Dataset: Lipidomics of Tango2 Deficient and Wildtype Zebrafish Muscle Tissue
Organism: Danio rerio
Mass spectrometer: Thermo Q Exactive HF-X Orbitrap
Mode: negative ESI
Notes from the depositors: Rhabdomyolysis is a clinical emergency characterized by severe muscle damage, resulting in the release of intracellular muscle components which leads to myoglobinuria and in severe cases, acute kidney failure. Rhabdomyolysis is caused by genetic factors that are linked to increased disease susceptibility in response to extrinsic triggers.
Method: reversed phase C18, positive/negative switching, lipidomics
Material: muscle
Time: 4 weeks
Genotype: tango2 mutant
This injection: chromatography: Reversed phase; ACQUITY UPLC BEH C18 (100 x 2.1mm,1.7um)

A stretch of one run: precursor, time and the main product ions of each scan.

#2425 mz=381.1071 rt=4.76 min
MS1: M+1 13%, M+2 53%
**dominant (over 70%)** 381.105
**major (30 to 70%)** 126.880
**minor (10 to 30%)** 125.872
**trace (up to 10%)** 96.959	157.863	208.074	240.064	255.232	340.985	360.994

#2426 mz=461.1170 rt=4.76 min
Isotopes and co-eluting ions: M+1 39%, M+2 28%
**dominant (over 70%)** 89.042	371.067
**minor (10 to 30%)** 281.016	339.004	440.997	445.086
**trace (up to 10%)** 282.995	355.034	420.988	461.121

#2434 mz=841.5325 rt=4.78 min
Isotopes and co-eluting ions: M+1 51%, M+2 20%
**dominant (over 70%)** 841.532
**major (30 to 70%)** 283.244	327.233
**minor (10 to 30%)** 60.929	513.291	702.206	702.325	770.594
**trace (up to 10%)** 59.013	307.261

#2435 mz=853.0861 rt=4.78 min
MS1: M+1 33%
**dominant (over 70%)** 853.085
**major (30 to 70%)** 216.155
**minor (10 to 30%)** 213.014
**trace (up to 10%)** 79.028	233.186	346.178	418.798

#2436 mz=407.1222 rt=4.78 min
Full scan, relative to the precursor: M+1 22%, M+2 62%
**dominant (over 70%)** 407.122
**major (30 to 70%)** 126.880
**minor (10 to 30%)** 125.873
**trace (up to 10%)** 157.863	281.249	387.026

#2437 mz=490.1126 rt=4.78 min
**dominant (over 70%)** 160.842
**minor (10 to 30%)** 125.873	162.839	381.107
**trace (up to 10%)** 126.880	180.935	215.799	215.825	373.161	454.137

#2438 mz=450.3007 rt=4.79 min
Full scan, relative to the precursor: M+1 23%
**dominant (over 70%)** 78.958	196.038	450.300
**major (30 to 70%)** 140.011	253.254
**minor (10 to 30%)** 125.872	215.809
**trace (up to 10%)** 215.783	389.245	430.005

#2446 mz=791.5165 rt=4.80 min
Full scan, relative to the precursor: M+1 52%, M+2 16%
**dominant (over 70%)** 277.218
**major (30 to 70%)** 215.152	791.516
**trace (up to 10%)** 96.959	183.197	302.324	354.272	513.286	552.512

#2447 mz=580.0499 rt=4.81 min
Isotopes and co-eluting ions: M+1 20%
**dominant (over 70%)** 580.050
**trace (up to 10%)** 78.958	215.869	215.895	285.979	367.035	491.046	540.031	559.035	560.044

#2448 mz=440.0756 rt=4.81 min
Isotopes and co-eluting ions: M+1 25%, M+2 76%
**dominant (over 70%)** 160.842
**minor (10 to 30%)** 440.076
**trace (up to 10%)** 162.838	215.115	405.107

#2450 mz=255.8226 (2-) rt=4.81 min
**dominant (over 70%)** 219.846
**trace (up to 10%)** 201.835

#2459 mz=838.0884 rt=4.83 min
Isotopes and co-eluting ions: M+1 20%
**dominant (over 70%)** 219.083	838.084
**minor (10 to 30%)** 126.978	142.138

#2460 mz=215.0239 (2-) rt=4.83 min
**dominant (over 70%)** 125.872	182.859
**major (30 to 70%)** 157.863	194.987
**minor (10 to 30%)** 128.995	166.992	195.007	219.093
**trace (up to 10%)** 153.128	171.103

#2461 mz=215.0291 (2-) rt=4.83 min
**dominant (over 70%)** 125.872
**major (30 to 70%)** 182.859	194.987
**minor (10 to 30%)** 126.880	157.863	166.992	195.006
**trace (up to 10%)** 60.780	128.995	159.043

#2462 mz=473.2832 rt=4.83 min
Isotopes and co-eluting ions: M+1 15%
**dominant (over 70%)** 473.283
**trace (up to 10%)** 92.886	160.842	160.892	185.155	205.160	216.918	254.075	408.920	457.253

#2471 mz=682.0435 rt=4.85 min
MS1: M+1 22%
**dominant (over 70%)** 453.033
**major (30 to 70%)** 213.014	682.044
**minor (10 to 30%)** 143.011	215.838	215.865	650.054
**trace (up to 10%)** 92.995	229.010	239.012

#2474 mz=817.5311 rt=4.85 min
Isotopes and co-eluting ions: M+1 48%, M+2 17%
**dominant (over 70%)** 303.233
**major (30 to 70%)** 817.529
**minor (10 to 30%)** 60.925	61.988	156.036	227.157	301.710	327.280	513.295	702.211

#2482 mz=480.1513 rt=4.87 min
**dominant (over 70%)** 283.265
**major (30 to 70%)** 407.122
**minor (10 to 30%)** 125.872	196.038
**trace (up to 10%)** 78.958	126.880	140.011	141.867	155.883	168.891

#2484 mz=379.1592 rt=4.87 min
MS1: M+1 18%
**dominant (over 70%)** 99.925	116.928
**major (30 to 70%)** 379.161
**minor (10 to 30%)** 100.933	115.920	124.885	215.262
**trace (up to 10%)** 84.938	338.993	358.996

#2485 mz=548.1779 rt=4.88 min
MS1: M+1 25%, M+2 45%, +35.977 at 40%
**dominant (over 70%)** 475.148
**major (30 to 70%)** 125.873	283.265
**minor (10 to 30%)** 126.880	141.868	157.863	215.245
**trace (up to 10%)** 155.884	196.038	480.312

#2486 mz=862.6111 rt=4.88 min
**dominant (over 70%)** 60.922	213.015	702.499
**major (30 to 70%)** 147.886	206.798	448.263	450.020	459.006

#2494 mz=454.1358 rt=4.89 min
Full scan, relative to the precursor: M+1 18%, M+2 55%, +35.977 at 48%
**dominant (over 70%)** 381.107
**major (30 to 70%)** 125.872
**minor (10 to 30%)** 126.880	157.863
**trace (up to 10%)** 99.925	141.867	155.884	168.891	422.125	454.135

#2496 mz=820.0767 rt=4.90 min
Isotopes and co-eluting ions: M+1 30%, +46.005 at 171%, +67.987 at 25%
**dominant (over 70%)** 820.077
**major (30 to 70%)** 218.965
**minor (10 to 30%)** 65.955	228.882	467.384	573.919	725.930

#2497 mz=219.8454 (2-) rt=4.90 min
**dominant (over 70%)** 219.845
**major (30 to 70%)** 160.842
**trace (up to 10%)** 125.873	129.867	184.876	201.835	201.880	202.888

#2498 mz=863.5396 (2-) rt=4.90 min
**dominant (over 70%)** 301.657	435.021
**major (30 to 70%)** 650.657	701.859	1661.980
**minor (10 to 30%)** 124.263	137.564	213.354	488.221	1412.945

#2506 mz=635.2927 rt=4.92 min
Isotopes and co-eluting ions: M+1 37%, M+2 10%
**dominant (over 70%)** 635.292
**minor (10 to 30%)** 78.958	367.168
**trace (up to 10%)** 101.105	107.981	267.117	273.722	337.161

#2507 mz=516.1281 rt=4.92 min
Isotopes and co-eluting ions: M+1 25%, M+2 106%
**dominant (over 70%)** 407.122
**major (30 to 70%)** 125.873
**minor (10 to 30%)** 126.881	480.151
**trace (up to 10%)** 141.867	155.884	157.863	168.891	405.127	484.902

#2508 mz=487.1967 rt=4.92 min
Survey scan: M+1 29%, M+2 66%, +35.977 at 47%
**dominant (over 70%)** 414.166
**major (30 to 70%)** 125.872
**minor (10 to 30%)** 126.880	157.863	259.107
**trace (up to 10%)** 73.040	96.959	155.884	160.842	168.891

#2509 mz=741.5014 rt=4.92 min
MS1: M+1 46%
**dominant (over 70%)** 227.202
**major (30 to 70%)** 741.498
**minor (10 to 30%)** 513.290
**trace (up to 10%)** 132.160	152.935	346.283	413.403

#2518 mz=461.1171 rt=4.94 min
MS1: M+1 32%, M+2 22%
**dominant (over 70%)** 89.042	371.067
**minor (10 to 30%)** 281.016	339.004	445.087
**trace (up to 10%)** 282.995	355.035	420.995	440.998	461.119

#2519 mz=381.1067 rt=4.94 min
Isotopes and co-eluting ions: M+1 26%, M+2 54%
**dominant (over 70%)** 381.105
**major (30 to 70%)** 126.880
**minor (10 to 30%)** 125.872
**trace (up to 10%)** 96.959	99.925	100.925	157.862	255.233	340.986	360.994

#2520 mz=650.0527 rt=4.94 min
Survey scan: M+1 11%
**dominant (over 70%)** 650.051
**minor (10 to 30%)** 213.014	216.100	435.025
**trace (up to 10%)** 216.074	301.706	367.025	387.025	436.028	630.038

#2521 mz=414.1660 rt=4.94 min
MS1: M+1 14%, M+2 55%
**dominant (over 70%)** 414.166
**major (30 to 70%)** 126.880
**minor (10 to 30%)** 125.872
**trace (up to 10%)** 60.928	157.863	160.841	288.294

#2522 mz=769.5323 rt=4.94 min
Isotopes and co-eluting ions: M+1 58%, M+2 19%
**dominant (over 70%)** 255.233
**major (30 to 70%)** 769.536
**minor (10 to 30%)** 60.925
**trace (up to 10%)** 60.921	81.096	96.959	216.103	513.291	627.134	702.134

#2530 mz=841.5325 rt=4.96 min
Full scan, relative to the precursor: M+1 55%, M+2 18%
**dominant (over 70%)** 841.531
**major (30 to 70%)** 216.141	327.232
**minor (10 to 30%)** 59.013	96.959	216.167	283.243	513.290
**trace (up to 10%)** 177.936

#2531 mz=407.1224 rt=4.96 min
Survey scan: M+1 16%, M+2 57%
**dominant (over 70%)** 407.122
**major (30 to 70%)** 126.880
**minor (10 to 30%)** 125.872
**trace (up to 10%)** 127.870	128.877	157.863	281.250

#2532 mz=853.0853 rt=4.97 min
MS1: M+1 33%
**dominant (over 70%)** 853.088
**minor (10 to 30%)** 213.015
**trace (up to 10%)** 342.136	511.458

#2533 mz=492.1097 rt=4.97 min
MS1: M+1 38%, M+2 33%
**dominant (over 70%)** 383.104
**major (30 to 70%)** 127.870	162.839	220.853	381.106	456.133
**minor (10 to 30%)** 125.872	164.836	375.156	419.159

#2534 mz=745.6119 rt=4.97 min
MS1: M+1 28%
**dominant (over 70%)** 60.923	301.705	702.313
**major (30 to 70%)** 111.138	162.839	243.071

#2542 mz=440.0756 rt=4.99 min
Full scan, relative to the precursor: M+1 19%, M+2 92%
**dominant (over 70%)** 160.842
**minor (10 to 30%)** 440.075
**trace (up to 10%)** 405.105

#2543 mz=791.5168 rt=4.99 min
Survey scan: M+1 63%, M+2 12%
**dominant (over 70%)** 277.218
**major (30 to 70%)** 215.151	791.516
**minor (10 to 30%)** 513.291
**trace (up to 10%)** 96.959	121.003	253.151

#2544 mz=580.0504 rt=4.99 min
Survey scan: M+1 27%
**dominant (over 70%)** 580.050
**trace (up to 10%)** 78.958	285.979	347.027	367.036	471.025	491.047	540.032	559.032	560.046

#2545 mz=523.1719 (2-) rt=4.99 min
**dominant (over 70%)** 414.166
**major (30 to 70%)** 125.873	215.375
**minor (10 to 30%)** 126.881	487.195
**trace (up to 10%)** 60.827	155.884	157.863	168.891	301.703

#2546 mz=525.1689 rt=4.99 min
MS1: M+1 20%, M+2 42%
**dominant (over 70%)** 416.163
**major (30 to 70%)** 127.869	414.165
**minor (10 to 30%)** 125.873	128.878	152.995	489.194
**trace (up to 10%)** 126.880	155.884	159.860

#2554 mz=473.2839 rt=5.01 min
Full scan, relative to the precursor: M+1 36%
**dominant (over 70%)** 473.283
**trace (up to 10%)** 71.989	160.842	205.159	218.993	394.381	412.985	433.009	452.990	457.253

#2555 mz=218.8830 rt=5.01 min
**dominant (over 70%)** 160.842
**major (30 to 70%)** 174.989
**minor (10 to 30%)** 129.866	170.987	178.992	190.992	198.981	199.001	201.835
**trace (up to 10%)** 175.037

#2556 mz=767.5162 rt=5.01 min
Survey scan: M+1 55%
**dominant (over 70%)** 253.217
**major (30 to 70%)** 215.027	767.516
**minor (10 to 30%)** 255.234
**trace (up to 10%)** 60.929	60.932	96.959	513.286	576.064	738.738

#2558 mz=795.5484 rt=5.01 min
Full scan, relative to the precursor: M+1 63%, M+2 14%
**dominant (over 70%)** 281.249
**major (30 to 70%)** 795.542
**minor (10 to 30%)** 60.922
**trace (up to 10%)** 57.074	60.925	213.014	311.913	702.715	741.399

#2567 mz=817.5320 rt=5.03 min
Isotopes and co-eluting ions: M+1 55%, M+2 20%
**dominant (over 70%)** 303.234	817.533
**minor (10 to 30%)** 513.288
**trace (up to 10%)** 60.925	60.929	96.959	259.242	301.705	533.364

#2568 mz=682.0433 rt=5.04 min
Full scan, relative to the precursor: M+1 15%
**dominant (over 70%)** 453.034
**major (30 to 70%)** 213.014	682.044
**minor (10 to 30%)** 143.011	650.052
**trace (up to 10%)** 92.995	229.010	239.011	257.022	285.734

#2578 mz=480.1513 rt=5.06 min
**dominant (over 70%)** 283.265	407.122
**major (30 to 70%)** 125.872
**minor (10 to 30%)** 126.880	196.038
**trace (up to 10%)** 78.958	155.883	157.862	168.891	215.264

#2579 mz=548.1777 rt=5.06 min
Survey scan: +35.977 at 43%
**dominant (over 70%)** 475.148
**major (30 to 70%)** 125.872
**minor (10 to 30%)** 126.880	141.867	157.862	283.265
**trace (up to 10%)** 155.883	159.878	168.891	548.179

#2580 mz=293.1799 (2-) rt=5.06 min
**dominant (over 70%)** 293.180
**major (30 to 70%)** 96.959
**trace (up to 10%)** 60.926	252.989	272.997

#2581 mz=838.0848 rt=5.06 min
**dominant (over 70%)** 838.083
**major (30 to 70%)** 60.927	702.090	702.215
**minor (10 to 30%)** 120.115	120.894

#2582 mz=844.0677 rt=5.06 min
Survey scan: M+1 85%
**dominant (over 70%)** 301.705
**major (30 to 70%)** 60.925	235.130	702.244	844.061
**minor (10 to 30%)** 841.645

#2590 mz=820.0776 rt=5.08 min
**dominant (over 70%)** 820.073
**major (30 to 70%)** 303.234	304.237
**minor (10 to 30%)** 60.926	60.930	65.918	305.241	338.019	701.956	702.090

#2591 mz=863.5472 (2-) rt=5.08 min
**dominant (over 70%)** 218.971	435.019
**major (30 to 70%)** 218.946	301.667	440.768	909.991	1186.551
**minor (10 to 30%)** 262.588	386.905

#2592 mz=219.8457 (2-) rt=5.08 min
**dominant (over 70%)** 219.845
**minor (10 to 30%)** 160.842
**trace (up to 10%)** 129.866	159.894	161.857	166.866	184.876	201.834	201.879	202.887

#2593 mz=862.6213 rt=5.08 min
**dominant (over 70%)** 215.904	215.931
**major (30 to 70%)** 213.016
**minor (10 to 30%)** 236.969	246.285	279.935	417.781	499.605	508.832	766.708

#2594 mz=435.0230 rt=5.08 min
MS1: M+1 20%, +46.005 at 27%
**dominant (over 70%)** 435.023
**trace (up to 10%)** 128.877	152.995	215.890	215.916	327.006	347.013	367.019	395.009	415.022

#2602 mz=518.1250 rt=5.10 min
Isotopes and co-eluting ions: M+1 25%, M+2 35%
**dominant (over 70%)** 409.119
**major (30 to 70%)** 127.869	407.123
**minor (10 to 30%)** 125.873	128.878	162.838
**trace (up to 10%)** 126.881	157.880	159.860	482.149

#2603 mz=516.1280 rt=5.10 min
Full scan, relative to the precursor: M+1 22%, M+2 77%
**dominant (over 70%)** 407.122
**major (30 to 70%)** 125.872
**minor (10 to 30%)** 126.880	157.863	160.841	480.151
**trace (up to 10%)** 105.102	155.883	168.891	405.126

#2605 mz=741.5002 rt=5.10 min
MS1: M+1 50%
**dominant (over 70%)** 227.202
**major (30 to 70%)** 741.500
**minor (10 to 30%)** 216.980
**trace (up to 10%)** 94.019	96.959	227.227	375.941	474.836	513.293	656.369

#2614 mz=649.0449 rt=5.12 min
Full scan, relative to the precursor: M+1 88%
**dominant (over 70%)** 649.046
**minor (10 to 30%)** 435.023
**trace (up to 10%)** 213.015	216.083	327.006	347.012	367.020	387.028	580.051	629.040

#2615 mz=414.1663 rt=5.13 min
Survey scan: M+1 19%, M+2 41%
**dominant (over 70%)** 414.166
**major (30 to 70%)** 126.880
**minor (10 to 30%)** 125.872	160.841
**trace (up to 10%)** 107.101	157.863	288.292	327.005	394.008	395.000

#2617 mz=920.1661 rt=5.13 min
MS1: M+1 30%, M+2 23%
**dominant (over 70%)** 218.140
**minor (10 to 30%)** 88.077	165.041	731.082	920.167

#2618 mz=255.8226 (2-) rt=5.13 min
**dominant (over 70%)** 219.846
**trace (up to 10%)** 217.850

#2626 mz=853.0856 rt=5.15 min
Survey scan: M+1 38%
**dominant (over 70%)** 216.144	853.087
**minor (10 to 30%)** 213.014
**trace (up to 10%)** 190.781

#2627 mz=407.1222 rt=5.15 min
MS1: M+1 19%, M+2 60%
**dominant (over 70%)** 407.122
**major (30 to 70%)** 126.880
**minor (10 to 30%)** 125.872
**trace (up to 10%)** 60.929	128.877	157.863	281.250	347.015

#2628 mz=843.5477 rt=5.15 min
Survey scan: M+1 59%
**dominant (over 70%)** 329.250	843.546
**minor (10 to 30%)** 60.927	60.930	160.915	513.291	702.432

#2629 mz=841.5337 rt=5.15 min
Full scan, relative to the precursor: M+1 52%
**dominant (over 70%)** 218.907	841.537
**major (30 to 70%)** 327.232
**minor (10 to 30%)** 351.362	401.168

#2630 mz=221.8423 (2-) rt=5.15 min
**dominant (over 70%)** 221.843
**minor (10 to 30%)** 162.839
**trace (up to 10%)** 161.894	176.837	186.872	202.888	203.831	204.884	218.886	219.845

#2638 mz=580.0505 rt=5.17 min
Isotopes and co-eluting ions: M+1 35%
**dominant (over 70%)** 580.050
**trace (up to 10%)** 60.927	151.928	237.196	301.704	367.035	396.145	491.045	559.036	560.048

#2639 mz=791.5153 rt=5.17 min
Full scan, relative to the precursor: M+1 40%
**dominant (over 70%)** 277.218
**major (30 to 70%)** 219.078	791.517
**minor (10 to 30%)** 152.995	281.250
**trace (up to 10%)** 61.924	215.961	760.236

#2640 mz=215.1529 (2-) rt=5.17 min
**dominant (over 70%)** 125.872
**major (30 to 70%)** 157.862
**minor (10 to 30%)** 166.992	182.860	194.987
**trace (up to 10%)** 116.995	126.880	128.995	195.006	219.089

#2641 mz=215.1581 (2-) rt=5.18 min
**dominant (over 70%)** 125.872
**minor (10 to 30%)** 157.863	166.992	182.859	194.987
**trace (up to 10%)** 116.995	126.880	128.995	195.007	219.068

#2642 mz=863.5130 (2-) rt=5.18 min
**dominant (over 70%)** 435.018
**major (30 to 70%)** 124.067	168.083	701.772	956.217	1402.685

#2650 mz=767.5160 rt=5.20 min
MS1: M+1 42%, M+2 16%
**dominant (over 70%)** 253.218
**major (30 to 70%)** 215.026	767.516
**trace (up to 10%)** 60.930	67.988	159.988	255.233	513.291

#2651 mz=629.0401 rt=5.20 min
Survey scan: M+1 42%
**dominant (over 70%)** 629.040
**trace (up to 10%)** 60.929	214.971	215.000	215.036	215.065	341.875	387.807	501.017	609.040

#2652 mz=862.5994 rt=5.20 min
**dominant (over 70%)** 215.887
**minor (10 to 30%)** 123.146	213.015	269.181
**trace (up to 10%)** 97.997	667.483

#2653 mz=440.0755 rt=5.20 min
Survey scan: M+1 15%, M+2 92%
**dominant (over 70%)** 160.842
**minor (10 to 30%)** 440.075
**trace (up to 10%)** 162.839	405.108

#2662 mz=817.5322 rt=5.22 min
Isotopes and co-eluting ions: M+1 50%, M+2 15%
**dominant (over 70%)** 303.234
**major (30 to 70%)** 817.535
**minor (10 to 30%)** 513.291
**trace (up to 10%)** 82.998	96.959	146.191	214.797	259.244	268.058	403.160

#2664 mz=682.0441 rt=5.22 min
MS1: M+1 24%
**dominant (over 70%)** 453.034
**major (30 to 70%)** 682.044
**minor (10 to 30%)** 143.011	213.015	650.055
**trace (up to 10%)** 170.178	205.850	229.008	239.012	670.958

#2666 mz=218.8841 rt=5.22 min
**dominant (over 70%)** 160.842
**minor (10 to 30%)** 170.987	174.990	178.992	190.992	198.982	199.000	201.835
**trace (up to 10%)** 129.866	175.037

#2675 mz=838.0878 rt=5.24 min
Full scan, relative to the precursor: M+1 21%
**dominant (over 70%)** 301.706	838.079
**major (30 to 70%)** 60.926	60.929	370.843	702.122

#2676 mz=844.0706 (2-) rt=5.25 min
**dominant (over 70%)** 216.663
**major (30 to 70%)** 329.249
**minor (10 to 30%)** 60.684	96.959	330.253	497.141	510.836	641.003	844.079
**trace (up to 10%)** 235.409

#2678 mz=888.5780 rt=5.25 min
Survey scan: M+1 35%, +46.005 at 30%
**dominant (over 70%)** 301.219	702.192
**major (30 to 70%)** 78.958	98.041	100.012	220.921	245.889	271.283

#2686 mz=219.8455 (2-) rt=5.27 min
**dominant (over 70%)** 219.846
**minor (10 to 30%)** 160.842
**trace (up to 10%)** 60.926	125.872	129.867	159.893	184.876	201.835	201.879	202.888

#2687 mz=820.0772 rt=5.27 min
**dominant (over 70%)** 820.078
**major (30 to 70%)** 218.992	303.235	304.237
**minor (10 to 30%)** 213.171	218.967	235.785	305.239	389.419	476.195

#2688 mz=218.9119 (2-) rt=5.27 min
**dominant (over 70%)** 160.842
**major (30 to 70%)** 174.990	215.613
**minor (10 to 30%)** 170.987	175.037	178.992	190.992	198.982	198.999	201.835

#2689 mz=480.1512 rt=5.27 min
**dominant (over 70%)** 283.265	407.122
**major (30 to 70%)** 125.872
**minor (10 to 30%)** 126.880	196.038
**trace (up to 10%)** 78.958	141.868	157.862	168.891	255.233

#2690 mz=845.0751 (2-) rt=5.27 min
**dominant (over 70%)** 845.077
**minor (10 to 30%)** 329.249	330.253
**trace (up to 10%)** 221.394	480.531	513.290	514.293	701.574	793.534	825.047

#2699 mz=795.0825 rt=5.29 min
**dominant (over 70%)** 279.233
**major (30 to 70%)** 280.236
**minor (10 to 30%)** 795.080
**trace (up to 10%)** 96.959	280.269	281.246	514.291	533.956	564.109	743.918

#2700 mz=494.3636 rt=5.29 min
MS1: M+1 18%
**dominant (over 70%)** 78.958	164.836	494.363
**major (30 to 70%)** 215.928	222.851
**minor (10 to 30%)** 168.042	220.854	297.281	405.276	458.129

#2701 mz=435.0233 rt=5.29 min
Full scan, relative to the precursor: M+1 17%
**dominant (over 70%)** 435.023
**trace (up to 10%)** 127.870	128.877	152.995	219.036	327.005	347.011	367.021	395.007	415.015

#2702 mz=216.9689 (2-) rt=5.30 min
**dominant (over 70%)** 127.869
**major (30 to 70%)** 145.026	172.992
**minor (10 to 30%)** 128.878	156.895	158.847	159.860	176.997	197.003	219.037

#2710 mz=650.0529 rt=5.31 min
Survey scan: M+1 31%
**dominant (over 70%)** 650.051
**minor (10 to 30%)** 213.015	435.021	436.029
**trace (up to 10%)** 55.961	87.984	213.147	603.321

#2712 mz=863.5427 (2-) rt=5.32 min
**dominant (over 70%)** 218.141
**major (30 to 70%)** 435.020	650.056
**minor (10 to 30%)** 130.216	147.462	186.099	580.037	758.875	904.012

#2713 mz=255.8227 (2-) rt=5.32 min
**dominant (over 70%)** 219.846
**trace (up to 10%)** 215.981	217.850

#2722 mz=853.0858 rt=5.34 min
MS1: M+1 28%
**dominant (over 70%)** 853.088
**minor (10 to 30%)** 60.928	213.014	253.218	279.232	702.281
**trace (up to 10%)** 122.864	215.160	270.169	417.949
